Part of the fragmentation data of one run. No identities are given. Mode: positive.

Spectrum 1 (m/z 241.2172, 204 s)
msms <- data.frame(MZ = c(107.0514, 123.1196, 125.0918, 128.1247, 133.0620, 138.1231, 143.1059, 154.0433, 160.1211, 161.1367, 163.0738, 171.1151, 178.0638, 182.0552, 183.0707, 192.0729, 195.0022, 195.1244, 207.1405, 209.0707, 209.1529, 216.0406, 218.1059, 222.1545, 225.1142, 232.0959, 239.0533, 239.1266),
  ab = c(383, 583, 550, 450, 433, 400, 500, 416, 383, 383, 999, 583, 466, 400, 383, 400, 383, 416, 516, 732, 433, 383, 416, 516, 400, 383, 383, 633))

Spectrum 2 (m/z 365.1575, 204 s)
msms <- data.frame(MZ = c(93.0703, 99.0468, 106.0365, 107.9162, 119.0848, 153.1242, 165.0868, 181.0826, 186.9924, 189.0782, 189.1083, 191.0986, 193.1629, 201.1107, 217.1409, 223.1028, 243.0956, 264.1410, 281.0323, 282.0766, 284.2548, 291.1533, 320.2166, 328.2154, 339.1323, 341.1492, 363.1749, 363.2137),
  ab = c(446, 532, 510, 595, 446, 446, 489, 552, 532, 489, 552, 446, 446, 468, 489, 489, 999, 510, 489, 532, 552, 659, 510, 489, 489, 532, 702, 659))

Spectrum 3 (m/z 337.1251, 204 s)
msms <- data.frame(MZ = c(97.1033, 97.9654, 119.0892, 121.1004, 130.9352, 140.0789, 167.0713, 167.1201, 183.0653, 183.1030, 185.1129, 191.1371, 211.0720, 221.0759, 222.0704, 229.0731, 230.0884, 241.0898, 251.1429, 266.1678, 268.1210, 277.1626, 311.0815, 313.0520, 314.1045, 317.1682, 318.1633, 335.1828),
  ab = c(209, 194, 171, 171, 164, 186, 171, 157, 194, 164, 164, 157, 209, 164, 164, 194, 171, 201, 231, 194, 171, 171, 171, 186, 164, 239, 186, 999))

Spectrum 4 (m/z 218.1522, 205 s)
msms <- data.frame(MZ = c(97.0308, 99.0429, 101.0591, 102.0642, 105.0274, 109.1009, 110.9404, 111.0441, 112.0426, 113.0932, 127.0780, 129.0544, 130.0594, 147.0676, 165.0912, 171.1148, 178.0559, 178.0797, 181.0827, 183.1032, 183.1353, 184.9480, 191.1509, 196.0894, 201.1113, 202.1151, 203.1157, 216.1020),
  ab = c(27, 24, 62, 36, 26, 28, 30, 260, 24, 25, 26, 240, 27, 25, 24, 24, 27, 28, 27, 111, 25, 23, 28, 26, 999, 128, 57, 33))

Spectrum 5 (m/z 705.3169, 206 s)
msms <- data.frame(MZ = c(98.0599, 107.0484, 132.0936, 138.0689, 163.0847, 176.0953, 177.0884, 181.0493, 182.0502, 199.0634, 199.1501, 221.1190, 235.1467, 311.1360, 343.1033, 343.1494, 364.1167, 365.1357, 365.1786, 366.1397, 368.2171, 377.0577, 380.6531, 431.6760, 461.1553, 511.1616, 574.2040, 665.6909),
  ab = c(98, 142, 102, 117, 146, 106, 128, 999, 157, 153, 98, 157, 102, 98, 321, 124, 102, 733, 98, 262, 106, 102, 98, 109, 98, 109, 109, 98))

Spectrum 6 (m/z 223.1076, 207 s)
msms <- data.frame(MZ = c(91.0521, 99.0428, 105.0341, 105.0667, 109.1008, 116.0514, 133.1013, 135.1196, 139.0757, 143.0867, 145.0990, 146.0382, 147.0443, 149.0888, 151.0471, 151.1165, 161.0946, 163.1134, 181.1199, 182.9549, 185.0100, 185.8520, 186.1124, 189.0905, 199.0629, 205.1194, 207.0526, 207.1006),
  ab = c(231, 231, 242, 263, 273, 263, 999, 231, 242, 273, 347, 252, 252, 252, 252, 347, 505, 273, 231, 231, 242, 263, 252, 462, 336, 242, 357, 431))

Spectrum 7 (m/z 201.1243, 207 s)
msms <- data.frame(MZ = c(93.0709, 95.0839, 97.0690, 101.0155, 101.0584, 102.0641, 109.0987, 111.0442, 111.1310, 116.9764, 121.0630, 121.1002, 127.0084, 129.0550, 130.0538, 137.1316, 139.1116, 149.0972, 154.0728, 155.1058, 156.1405, 162.0692, 165.0921, 167.1051, 172.0838, 183.1020, 185.1181, 191.0600),
  ab = c(347, 136, 119, 147, 695, 119, 119, 630, 125, 119, 130, 663, 141, 978, 119, 136, 999, 223, 136, 119, 125, 125, 255, 119, 119, 119, 261, 119))

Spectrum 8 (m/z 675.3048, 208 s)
msms <- data.frame(MZ = c(137.0583, 151.0386, 152.0434, 153.0515, 163.0749, 169.0498, 175.0720, 181.0498, 182.0523, 195.0826, 199.0629, 241.0706, 295.0872, 313.0905, 314.0972, 327.1580, 331.1494, 335.1829, 337.1071, 343.1040, 351.1665, 363.2114, 365.1337, 392.2237, 482.7994, 512.3110, 616.3442, 628.3829),
  ab = c(156, 999, 83, 87, 89, 165, 83, 168, 101, 72, 85, 80, 89, 621, 228, 114, 105, 132, 148, 92, 83, 94, 369, 67, 72, 83, 74, 74))

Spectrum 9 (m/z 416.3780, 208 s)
msms <- data.frame(MZ = c(95.0917, 105.0702, 121.1003, 129.0197, 149.1374, 155.0616, 175.1018, 183.0975, 185.1128, 189.0863, 209.1158, 209.1552, 223.0789, 235.1130, 247.0867, 253.1864, 289.1735, 297.0848, 315.1309, 321.1956, 341.0976, 365.2328, 381.1976, 391.1007, 392.2222, 397.2408, 401.1683, 414.2199),
  ab = c(419, 370, 564, 370, 387, 483, 355, 403, 387, 355, 999, 387, 403, 403, 419, 693, 370, 355, 355, 355, 500, 370, 580, 355, 403, 451, 370, 370))

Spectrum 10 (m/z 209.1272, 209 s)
msms <- data.frame(MZ = c(95.0472, 101.0635, 105.0351, 106.0386, 107.0822, 111.0825, 117.0634, 119.0935, 123.0798, 126.0446, 133.0977, 139.1087, 140.9911, 143.0883, 149.0607, 149.0939, 151.1102, 154.0624, 161.0913, 164.1135, 165.1263, 173.1263, 178.0187, 179.0708, 183.0815, 189.1248, 191.1839, 197.0065),
  ab = c(89, 127, 93, 106, 97, 97, 114, 135, 110, 93, 93, 89, 89, 97, 999, 93, 178, 93, 89, 93, 152, 106, 89, 89, 102, 195, 93, 102))

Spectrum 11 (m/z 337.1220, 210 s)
msms <- data.frame(MZ = c(121.0325, 123.0755, 127.0399, 128.9904, 131.0695, 133.0598, 137.0979, 149.0914, 154.1026, 165.0727, 187.0550, 211.1067, 223.0909, 227.0553, 231.1060, 235.0918, 237.1052, 241.2133, 244.0907, 247.0851, 250.0758, 263.1660, 270.0990, 283.1496, 301.1049, 313.2068, 331.1824, 335.1823),
  ab = c(144, 137, 124, 131, 157, 137, 150, 313, 144, 124, 124, 131, 131, 131, 176, 150, 163, 163, 189, 144, 144, 131, 150, 131, 176, 150, 137, 999))

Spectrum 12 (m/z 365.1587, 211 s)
msms <- data.frame(MZ = c(105.0662, 107.0895, 117.0712, 120.0785, 123.0807, 125.0576, 130.0766, 138.0624, 141.1210, 143.1121, 151.0913, 153.1242, 165.0545, 167.0699, 189.9186, 197.1405, 205.0179, 211.1413, 217.1116, 249.1463, 259.0663, 267.1322, 275.2009, 278.1100, 293.1943, 323.1552, 363.1903, 363.2004),
  ab = c(431, 482, 396, 396, 431, 396, 482, 396, 448, 396, 396, 413, 638, 948, 500, 500, 448, 396, 413, 638, 448, 413, 465, 465, 431, 396, 999, 672))

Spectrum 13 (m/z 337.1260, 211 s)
msms <- data.frame(MZ = c(109.1038, 122.9586, 126.9682, 127.1139, 132.1119, 145.0740, 155.0370, 155.1014, 158.9333, 163.0708, 163.1115, 183.0492, 204.0568, 207.0940, 209.1122, 209.1554, 210.0737, 211.1529, 258.1167, 267.0705, 274.1715, 275.2096, 280.1065, 289.1399, 301.1670, 321.2063, 335.1558, 335.1852),
  ab = c(295, 337, 231, 242, 284, 231, 263, 284, 231, 231, 252, 242, 263, 284, 252, 347, 242, 252, 252, 252, 242, 273, 273, 242, 242, 242, 326, 999))

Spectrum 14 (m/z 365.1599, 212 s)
msms <- data.frame(MZ = c(106.0672, 107.0483, 109.1009, 133.0987, 135.0811, 137.0618, 147.0444, 149.1010, 162.9844, 183.0988, 193.0247, 205.1403, 230.1456, 233.2009, 234.1871, 243.1250, 249.0737, 251.1991, 252.2027, 291.1516, 307.1448, 321.2135, 345.2156, 349.2579, 363.0284, 363.1793, 363.2080, 363.2558),
  ab = c(378, 280, 475, 463, 305, 329, 280, 305, 268, 414, 305, 280, 280, 305, 305, 341, 280, 329, 366, 487, 451, 280, 280, 317, 305, 999, 524, 280))

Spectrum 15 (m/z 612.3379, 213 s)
msms <- data.frame(MZ = c(97.0288, 107.0496, 115.0395, 133.0518, 133.0707, 145.0546, 150.0744, 185.0587, 189.1269, 201.0541, 207.1328, 259.0798, 282.1265, 283.0792, 283.1696, 284.1732, 295.1028, 296.1054, 307.1684, 308.1719, 325.1758, 349.1781, 350.1883, 361.1786, 409.2001, 415.2119, 433.2355, 603.5914),
  ab = c(135, 324, 239, 135, 135, 82, 101, 97, 101, 88, 132, 107, 82, 141, 999, 160, 170, 97, 521, 82, 145, 232, 110, 160, 101, 132, 110, 129))

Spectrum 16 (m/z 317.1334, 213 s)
msms <- data.frame(MZ = c(97.0660, 98.9770, 105.0342, 107.0504, 109.9832, 133.0620, 137.0921, 149.0600, 150.0594, 151.0692, 151.0912, 155.1433, 171.0057, 176.0318, 181.0879, 185.0479, 246.0983, 246.1201, 249.0800, 251.0914, 256.0792, 260.0944, 283.1562, 283.2163, 295.1243, 299.1454, 300.2169, 315.1213),
  ab = c(97, 89, 550, 77, 97, 101, 81, 999, 209, 85, 93, 77, 85, 197, 77, 93, 85, 101, 81, 170, 93, 105, 85, 105, 89, 120, 132, 108))

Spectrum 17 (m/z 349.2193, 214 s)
msms <- data.frame(MZ = c(95.0491, 107.0874, 109.0614, 119.0870, 141.0902, 144.0579, 145.0979, 151.0375, 153.0896, 165.0956, 175.1097, 181.0505, 185.0777, 185.1137, 190.1131, 193.1198, 195.1355, 207.1472, 208.1300, 215.0918, 236.0408, 273.0926, 277.0830, 277.1757, 305.1516, 318.1490, 347.1774, 347.2468),
  ab = c(521, 478, 434, 500, 521, 456, 543, 478, 434, 434, 456, 586, 434, 434, 456, 521, 456, 456, 456, 478, 543, 478, 521, 521, 478, 478, 999, 543))

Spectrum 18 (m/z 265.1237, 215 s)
msms <- data.frame(MZ = c(91.0579, 102.0460, 110.9781, 115.0541, 119.0826, 127.0520, 128.0611, 130.0426, 145.0626, 145.1003, 147.0441, 157.0647, 173.0583, 174.0653, 190.0634, 203.0692, 204.0750, 205.0851, 206.0865, 212.9973, 217.0867, 223.0875, 235.0995, 247.0819, 248.1332, 248.2240, 249.1518, 263.1284),
  ab = c(94, 144, 97, 368, 84, 154, 157, 87, 230, 137, 150, 160, 561, 210, 404, 117, 104, 999, 244, 107, 461, 107, 157, 117, 97, 87, 127, 190))

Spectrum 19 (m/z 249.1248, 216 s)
msms <- data.frame(MZ = c(101.0195, 105.0335, 120.9953, 121.1025, 137.0589, 139.0359, 147.1167, 152.0581, 153.0946, 159.0811, 175.0728, 176.0582, 183.0706, 189.0625, 194.0842, 195.0410, 204.0793, 207.1271, 209.0574, 210.1050, 214.0839, 215.0785, 219.0891, 227.0911, 228.0959, 232.0650, 233.1597, 247.0712),
  ab = c(583, 527, 611, 722, 972, 583, 638, 860, 555, 694, 583, 583, 888, 694, 666, 749, 611, 638, 611, 611, 666, 555, 555, 666, 638, 555, 999, 749))

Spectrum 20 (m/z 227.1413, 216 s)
msms <- data.frame(MZ = c(91.0541, 93.0691, 94.0727, 95.0502, 99.0428, 99.0844, 102.0453, 105.0335, 107.0496, 107.0879, 113.0614, 121.1032, 125.0607, 135.0810, 135.1166, 145.1023, 149.0603, 153.0771, 163.1117, 164.1138, 181.1213, 182.1243, 191.1057, 193.9761, 200.1389, 209.1173, 210.1174, 225.1100),
  ab = c(193, 83, 77, 83, 117, 90, 77, 87, 150, 117, 120, 77, 90, 80, 606, 270, 230, 80, 999, 290, 416, 160, 93, 93, 80, 879, 97, 80))

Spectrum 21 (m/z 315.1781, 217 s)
msms <- data.frame(MZ = c(75.9005, 103.0527, 105.0356, 105.0708, 106.0344, 107.0494, 110.0729, 115.0319, 131.0490, 133.0659, 134.0706, 143.1286, 144.9614, 149.0598, 150.0599, 163.1062, 186.0961, 191.1035, 211.0285, 223.0670, 235.1161, 244.1433, 253.0875, 270.0910, 277.1160, 281.1711, 294.1345, 299.1584),
  ab = c(79, 131, 216, 71, 62, 772, 62, 74, 62, 380, 68, 85, 65, 999, 94, 68, 74, 165, 65, 65, 79, 71, 68, 65, 82, 65, 71, 94))

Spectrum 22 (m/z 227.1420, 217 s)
msms <- data.frame(MZ = c(95.0840, 96.0929, 105.0348, 105.0722, 107.0476, 107.0852, 109.1071, 115.0524, 121.1001, 130.0752, 135.0794, 135.1170, 139.1112, 145.1009, 145.9306, 147.1119, 149.0588, 149.1325, 151.0765, 159.1212, 161.0432, 163.1111, 163.9356, 164.1141, 181.1222, 205.0291, 209.1168, 210.1234),
  ab = c(108, 77, 148, 210, 87, 105, 74, 118, 213, 71, 114, 625, 139, 176, 74, 71, 322, 71, 90, 77, 74, 956, 77, 133, 415, 74, 999, 127))

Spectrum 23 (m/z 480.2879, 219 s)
msms <- data.frame(MZ = c(107.0484, 108.0504, 109.0655, 111.0453, 121.0604, 169.1221, 177.9973, 185.1669, 189.1280, 199.0995, 217.1437, 236.1477, 245.1410, 249.1070, 260.0880, 267.1028, 283.1693, 284.1703, 301.0943, 307.1622, 319.1783, 338.1259, 353.1779, 365.1074, 397.2234, 411.9931, 443.2273, 461.2532),
  ab = c(408, 80, 90, 76, 76, 83, 93, 83, 76, 80, 86, 80, 93, 83, 97, 83, 999, 200, 80, 114, 83, 90, 128, 97, 90, 83, 128, 90))

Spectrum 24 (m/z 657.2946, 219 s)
msms <- data.frame(MZ = c(107.0482, 133.0657, 135.1227, 140.0490, 149.0598, 151.0790, 159.0774, 173.0608, 181.0502, 182.0510, 183.0545, 199.0596, 273.1620, 283.0778, 297.1506, 315.1557, 321.1551, 331.1135, 335.6953, 339.1631, 340.1738, 343.1030, 344.1096, 363.1658, 411.2484, 430.9325, 457.2266, 655.3266),
  ab = c(105, 68, 49, 113, 65, 66, 52, 51, 999, 70, 56, 79, 48, 85, 65, 70, 52, 49, 49, 82, 57, 369, 63, 65, 68, 54, 49, 49))

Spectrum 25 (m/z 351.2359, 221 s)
msms <- data.frame(MZ = c(107.0806, 111.0409, 137.0153, 137.0618, 141.0808, 151.0741, 179.0707, 180.0779, 180.8926, 195.1003, 199.1382, 201.0867, 209.0776, 213.1192, 220.1396, 231.0810, 234.1567, 243.1347, 258.1421, 272.1405, 293.2078, 306.9604, 309.1066, 326.2291, 333.2080, 335.2241, 349.1677, 349.1967),
  ab = c(170, 119, 124, 110, 124, 110, 110, 156, 110, 174, 110, 110, 110, 197, 110, 110, 124, 110, 119, 115, 174, 124, 115, 110, 133, 197, 311, 999))

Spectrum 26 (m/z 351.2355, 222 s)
msms <- data.frame(MZ = c(95.0491, 105.0335, 119.0903, 139.0757, 149.1325, 151.0692, 155.1062, 160.9902, 174.0090, 176.0872, 181.0798, 183.1022, 201.0936, 213.0930, 227.2020, 249.1804, 258.1165, 263.0929, 265.1112, 268.0623, 273.1188, 302.6766, 315.2298, 331.2184, 332.2360, 344.1155, 346.9837, 349.1974),
  ab = c(209, 266, 257, 219, 209, 238, 209, 238, 238, 219, 247, 352, 219, 219, 219, 238, 257, 228, 219, 257, 238, 219, 219, 228, 247, 247, 238, 999))

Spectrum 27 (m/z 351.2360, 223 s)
msms <- data.frame(MZ = c(120.0523, 121.0696, 135.9143, 153.0896, 165.0897, 173.1340, 181.0451, 195.1021, 203.0977, 205.1089, 205.1630, 211.1303, 229.0820, 247.0881, 267.1613, 277.1822, 285.0665, 305.1654, 309.2184, 309.9566, 318.2943, 324.1172, 331.2002, 333.2016, 335.2254, 342.1743, 349.1649, 349.1962),
  ab = c(133, 153, 128, 133, 107, 122, 117, 117, 117, 107, 128, 260, 112, 107, 107, 128, 107, 117, 117, 107, 112, 112, 117, 107, 128, 117, 500, 999))

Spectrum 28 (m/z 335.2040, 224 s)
msms <- data.frame(MZ = c(106.0395, 123.0797, 127.1160, 139.0484, 141.0547, 145.1026, 149.0571, 150.0615, 151.0642, 153.0576, 160.9751, 171.0993, 177.1283, 185.1205, 189.0261, 189.1246, 199.1134, 223.0639, 231.1299, 253.1286, 253.1824, 277.2152, 289.1633, 299.1961, 317.1743, 320.6612, 333.0881, 333.1705),
  ab = c(393, 344, 524, 442, 393, 327, 999, 393, 344, 344, 360, 327, 311, 327, 344, 344, 327, 393, 344, 377, 360, 344, 410, 442, 327, 327, 327, 623))

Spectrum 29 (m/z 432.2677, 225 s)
msms <- data.frame(MZ = c(109.1050, 123.1139, 142.0341, 167.1071, 212.0841, 221.1644, 233.0787, 245.1460, 276.1436, 281.1345, 295.1242, 295.2301, 304.1227, 305.1294, 340.6679, 352.1285, 359.2534, 360.2151, 361.2121, 369.1266, 378.2668, 399.2350, 414.2274, 415.1282, 415.1754, 417.2238, 418.2520, 430.2140),
  ab = c(438, 789, 421, 421, 456, 456, 789, 526, 421, 543, 456, 526, 964, 824, 491, 438, 473, 473, 473, 473, 421, 438, 999, 631, 456, 596, 438, 578))

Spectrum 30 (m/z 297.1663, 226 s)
msms <- data.frame(MZ = c(99.0810, 109.0643, 128.0593, 143.1068, 149.0912, 152.0630, 153.0659, 165.0681, 166.0766, 178.0751, 193.1545, 197.0582, 199.0734, 201.0879, 207.0755, 209.1172, 211.0741, 213.0867, 223.0737, 237.0894, 238.2330, 251.1062, 257.2505, 258.2513, 261.1292, 279.1371, 280.1435, 295.1823),
  ab = c(283, 168, 154, 173, 144, 187, 187, 274, 187, 202, 187, 192, 250, 192, 154, 288, 542, 178, 350, 701, 149, 255, 173, 206, 370, 999, 485, 230))

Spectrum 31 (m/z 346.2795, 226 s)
msms <- data.frame(MZ = c(105.0294, 106.0361, 107.0812, 109.0676, 109.1024, 111.0807, 125.0997, 127.0730, 136.1299, 155.1092, 163.0738, 167.1036, 171.0967, 175.1445, 193.1570, 196.1226, 199.1555, 211.1687, 212.1670, 258.0333, 269.1343, 275.2042, 276.2014, 293.2117, 310.2368, 311.2213, 312.1018, 312.2201),
  ab = c(134, 167, 89, 97, 152, 97, 171, 93, 119, 115, 227, 93, 93, 111, 141, 100, 167, 676, 100, 97, 152, 338, 108, 553, 212, 999, 100, 252))

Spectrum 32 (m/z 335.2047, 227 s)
msms <- data.frame(MZ = c(103.1166, 105.0681, 111.0786, 145.0619, 149.0610, 150.0638, 151.0960, 167.0672, 180.0725, 181.0905, 203.1090, 207.1385, 209.0574, 216.0580, 217.1612, 226.1212, 234.0653, 235.1312, 237.1478, 245.1353, 263.1754, 268.0882, 277.1026, 296.0574, 297.1909, 301.1115, 305.0819, 333.2027),
  ab = c(351, 284, 297, 297, 999, 486, 297, 324, 310, 351, 310, 608, 365, 324, 284, 310, 324, 310, 351, 351, 297, 392, 310, 310, 310, 351, 324, 446))

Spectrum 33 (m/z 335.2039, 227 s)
msms <- data.frame(MZ = c(105.0332, 105.0661, 106.0446, 113.0931, 119.0847, 123.0797, 128.9857, 135.0417, 140.0835, 149.0587, 150.0627, 151.0679, 156.0933, 182.1114, 184.0997, 196.1254, 215.0362, 220.0835, 227.1299, 245.1571, 251.0607, 271.0882, 297.2012, 299.1915, 317.2026, 333.1024, 333.1667, 333.1915),
  ab = c(269, 236, 269, 247, 279, 290, 279, 301, 236, 999, 376, 236, 279, 290, 290, 258, 247, 247, 290, 247, 290, 247, 258, 279, 247, 333, 376, 537))

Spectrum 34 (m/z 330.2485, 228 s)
msms <- data.frame(MZ = c(92.0548, 105.0334, 109.0655, 117.0715, 123.1062, 125.0568, 125.0975, 126.0623, 128.0593, 131.0796, 133.1055, 142.0435, 149.0593, 150.0625, 157.0262, 171.1019, 189.0207, 197.0901, 209.1169, 210.1178, 219.1317, 221.1023, 277.1820, 295.1881, 296.1925, 296.2319, 303.1263, 327.1921),
  ab = c(77, 218, 109, 77, 80, 128, 70, 80, 83, 70, 86, 74, 999, 86, 90, 70, 77, 70, 772, 80, 77, 93, 298, 893, 215, 90, 83, 86))

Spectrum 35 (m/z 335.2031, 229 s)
msms <- data.frame(MZ = c(102.9209, 105.0692, 117.0345, 119.0826, 121.0784, 123.0775, 131.0466, 138.0622, 149.0624, 150.0630, 151.0593, 172.0982, 187.1201, 195.0382, 205.0746, 215.1208, 220.1543, 223.0877, 241.1111, 254.1102, 271.2031, 275.1994, 279.1453, 280.1628, 287.0707, 301.2011, 315.1908, 333.1990),
  ab = c(358, 418, 358, 492, 343, 328, 343, 373, 373, 343, 358, 373, 373, 343, 373, 388, 343, 432, 388, 418, 447, 373, 343, 388, 343, 507, 373, 999))

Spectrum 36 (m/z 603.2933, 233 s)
msms <- data.frame(MZ = c(119.0479, 119.0847, 155.0803, 169.0973, 177.0462, 190.1898, 193.1573, 200.0770, 209.0672, 232.1143, 245.1385, 261.1100, 272.1699, 307.1624, 324.1958, 327.8362, 365.1356, 365.1842, 366.1400, 367.1476, 367.2091, 368.1912, 446.7641, 500.9539, 508.9203, 558.6490, 576.2875, 601.3027),
  ab = c(37, 40, 31, 31, 33, 34, 32, 33, 32, 33, 85, 104, 43, 33, 35, 33, 999, 122, 257, 95, 48, 34, 37, 32, 38, 32, 32, 39))

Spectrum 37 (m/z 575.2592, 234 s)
msms <- data.frame(MZ = c(149.0961, 151.1107, 163.0732, 179.0015, 180.0725, 181.0932, 187.9779, 194.1728, 217.1143, 230.1274, 238.0643, 261.1085, 307.2024, 317.1743, 335.2047, 337.1034, 338.1081, 339.1028, 340.0758, 340.1140, 351.0772, 358.0788, 366.1401, 401.6662, 417.1548, 418.7117, 434.2034, 447.2055),
  ab = c(85, 48, 60, 81, 48, 52, 50, 50, 48, 54, 52, 567, 48, 52, 60, 999, 259, 64, 66, 52, 48, 68, 74, 50, 60, 48, 48, 52))

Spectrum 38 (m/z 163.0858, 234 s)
msms <- data.frame(MZ = c(84.0635, 105.0338, 106.0372, 108.0876, 110.0395, 133.0642, 145.0643),
  ab = c(20, 999, 59, 23, 26, 20, 20))

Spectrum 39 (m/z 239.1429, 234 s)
msms <- data.frame(MZ = c(105.0340, 106.0373, 163.0756, 164.0782),
  ab = c(568, 64, 999, 121))

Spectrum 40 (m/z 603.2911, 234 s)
msms <- data.frame(MZ = c(155.0641, 158.0970, 205.0690, 211.1845, 219.1289, 219.1877, 223.1026, 251.1269, 251.1742, 261.1111, 278.0501, 295.0867, 299.1790, 300.1806, 332.1018, 337.1101, 344.1965, 351.0325, 365.1359, 366.1387, 373.7019, 387.1414, 409.2130, 424.1159, 455.0183, 485.2930, 495.3091, 567.3488),
  ab = c(60, 77, 55, 60, 55, 65, 79, 55, 55, 170, 55, 62, 60, 72, 65, 55, 70, 58, 999, 315, 58, 55, 62, 55, 55, 77, 74, 101))

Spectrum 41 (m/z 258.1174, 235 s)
msms <- data.frame(MZ = c(105.0334, 117.0926, 141.0902, 157.0836, 162.9184, 163.0764, 164.0782, 165.1287, 173.0110, 179.0015, 181.0852, 184.0674, 195.1965, 212.2057, 217.0843, 221.1497, 222.1977, 224.0837, 225.1476, 229.1030, 235.1038, 236.1110, 239.0931, 239.1286, 240.1335, 241.1449, 249.1045, 256.1778),
  ab = c(587, 102, 102, 92, 88, 999, 250, 120, 97, 88, 102, 97, 111, 148, 222, 97, 97, 116, 111, 116, 106, 157, 92, 472, 287, 120, 102, 106))

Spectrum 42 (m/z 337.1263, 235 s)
msms <- data.frame(MZ = c(99.0804, 111.0807, 119.0848, 120.0088, 123.0423, 131.0854, 143.1216, 145.0668, 163.1165, 165.0930, 177.0252, 177.0913, 179.1107, 196.1812, 205.1004, 231.1603, 236.1600, 241.1638, 260.1554, 263.1692, 289.0755, 298.1242, 299.1447, 303.1508, 314.1329, 321.1812, 335.1812, 335.2137),
  ab = c(215, 235, 196, 255, 215, 215, 196, 225, 245, 255, 215, 401, 225, 196, 196, 196, 196, 196, 235, 206, 264, 215, 235, 411, 206, 196, 999, 333))

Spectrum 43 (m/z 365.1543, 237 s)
msms <- data.frame(MZ = c(113.0636, 123.0755, 156.1357, 178.0930, 187.0333, 201.1276, 207.1044, 207.1416, 217.0794, 230.1850, 242.9086, 245.1387, 247.0901, 255.0972, 268.1797, 269.1346, 273.1683, 281.1357, 281.1824, 291.2060, 293.2079, 307.1383, 323.0730, 328.2219, 329.2385, 354.0606, 363.2209, 363.2505),
  ab = c(867, 605, 631, 526, 657, 578, 552, 526, 552, 631, 552, 999, 657, 500, 500, 605, 578, 605, 631, 578, 657, 605, 578, 552, 552, 526, 999, 578))

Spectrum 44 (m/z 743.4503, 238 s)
msms <- data.frame(MZ = c(131.0848, 145.0480, 145.1004, 147.0614, 163.0656, 169.1027, 180.0993, 211.1356, 237.2171, 247.1508, 249.1586, 277.2089, 340.1341, 368.2870, 383.2823, 384.2789, 401.2869, 401.9097, 402.2924, 403.3021, 419.3002, 421.3014, 512.3085, 513.8038, 570.9401, 586.3506, 641.7925, 671.9953),
  ab = c(96, 83, 91, 101, 91, 71, 81, 86, 79, 74, 71, 74, 79, 71, 268, 79, 999, 69, 255, 79, 243, 86, 76, 71, 71, 83, 88, 81))

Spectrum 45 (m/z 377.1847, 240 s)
msms <- data.frame(MZ = c(105.0328, 109.0649, 110.1054, 160.9869, 174.9966, 178.9989, 195.1029, 195.1243, 197.0105, 219.0318, 228.0540, 229.0707, 237.0430, 243.0479, 256.0888, 258.0994, 259.1065, 260.0994, 276.0710, 287.1248, 295.0833, 313.0939, 314.1046, 325.1956, 353.1219, 358.2443, 375.1822, 375.2191),
  ab = c(110, 94, 51, 85, 53, 83, 49, 55, 61, 49, 51, 77, 51, 51, 59, 999, 79, 85, 51, 51, 116, 73, 51, 98, 49, 49, 71, 90))

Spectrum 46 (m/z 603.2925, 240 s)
msms <- data.frame(MZ = c(117.0711, 124.0789, 163.0776, 179.0025, 179.0787, 206.0497, 213.0234, 229.0880, 259.0789, 261.1089, 262.1127, 263.0530, 291.1506, 292.1804, 306.1701, 323.1621, 365.1357, 366.1358, 367.1554, 367.2116, 367.8519, 378.1471, 439.1522, 460.4977, 475.1929, 542.6365, 583.3785, 600.5618),
  ab = c(35, 34, 29, 34, 32, 30, 34, 29, 56, 208, 74, 30, 32, 33, 34, 32, 999, 193, 55, 30, 35, 34, 30, 37, 30, 33, 33, 30))

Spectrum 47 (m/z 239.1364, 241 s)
msms <- data.frame(MZ = c(105.0337, 106.0377, 163.0753, 164.0787, 165.0860, 220.1368),
  ab = c(601, 21, 999, 149, 25, 23))

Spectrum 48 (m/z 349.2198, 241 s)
msms <- data.frame(MZ = c(113.1017, 120.0763, 135.1259, 139.1121, 141.1163, 159.1138, 189.1302, 197.1293, 199.0996, 205.1196, 213.1309, 219.0584, 221.9697, 239.1425, 245.1543, 249.1931, 254.1231, 263.2176, 267.1224, 275.1874, 277.1625, 281.1157, 293.1707, 293.2123, 299.0933, 311.2148, 324.1031, 333.2060),
  ab = c(409, 426, 475, 409, 393, 360, 360, 426, 344, 393, 409, 442, 360, 344, 344, 442, 344, 459, 442, 426, 344, 475, 475, 344, 442, 377, 409, 999))

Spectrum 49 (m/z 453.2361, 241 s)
msms <- data.frame(MZ = c(91.0579, 123.0225, 123.0799, 162.0922, 167.0610, 199.0884, 203.0383, 217.0560, 223.1295, 237.1113, 250.1450, 251.1272, 260.1042, 261.1093, 261.1828, 263.1047, 268.0852, 281.1790, 289.1838, 335.1798, 335.2220, 355.6899, 375.1765, 394.2334, 433.2119, 434.2052, 435.2132, 451.2665),
  ab = c(252, 207, 198, 279, 216, 234, 216, 207, 216, 198, 189, 207, 216, 621, 207, 360, 225, 198, 207, 225, 189, 216, 288, 189, 576, 378, 189, 999))

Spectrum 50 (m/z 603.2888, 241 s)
msms <- data.frame(MZ = c(91.0553, 92.0549, 95.0851, 98.0500, 105.0723, 107.0498, 117.0066, 117.0712, 147.0837, 197.0065, 201.0007, 205.0606, 251.0752, 259.0983, 261.1126, 262.1151, 300.1568, 301.9646, 303.1957, 344.2079, 363.1778, 364.0029, 365.1355, 366.1394, 367.1478, 386.2090, 389.2258, 544.9969),
  ab = c(47, 41, 47, 50, 41, 78, 48, 45, 41, 47, 45, 43, 66, 54, 325, 76, 43, 47, 41, 48, 60, 50, 999, 375, 41, 50, 50, 50))

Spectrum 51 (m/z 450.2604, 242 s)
msms <- data.frame(MZ = c(93.0687, 109.0553, 125.0954, 127.0758, 160.9942, 166.9994, 171.0813, 177.0914, 180.1074, 211.0172, 234.0625, 235.0827, 266.1471, 279.1656, 291.1958, 295.1348, 325.0739, 331.1245, 337.1433, 353.2380, 387.1240, 410.1511, 415.2502, 433.2076, 434.2129, 436.2240, 448.1989, 448.2602),
  ab = c(97, 90, 77, 80, 77, 77, 87, 80, 77, 94, 77, 77, 80, 84, 80, 87, 87, 94, 84, 84, 87, 80, 84, 999, 271, 80, 87, 117))

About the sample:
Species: Homo sapiens
Mass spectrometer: maXis
Study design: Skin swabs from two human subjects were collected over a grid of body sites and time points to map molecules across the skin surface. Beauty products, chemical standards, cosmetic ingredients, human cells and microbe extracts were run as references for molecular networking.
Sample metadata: material: skin swab
Data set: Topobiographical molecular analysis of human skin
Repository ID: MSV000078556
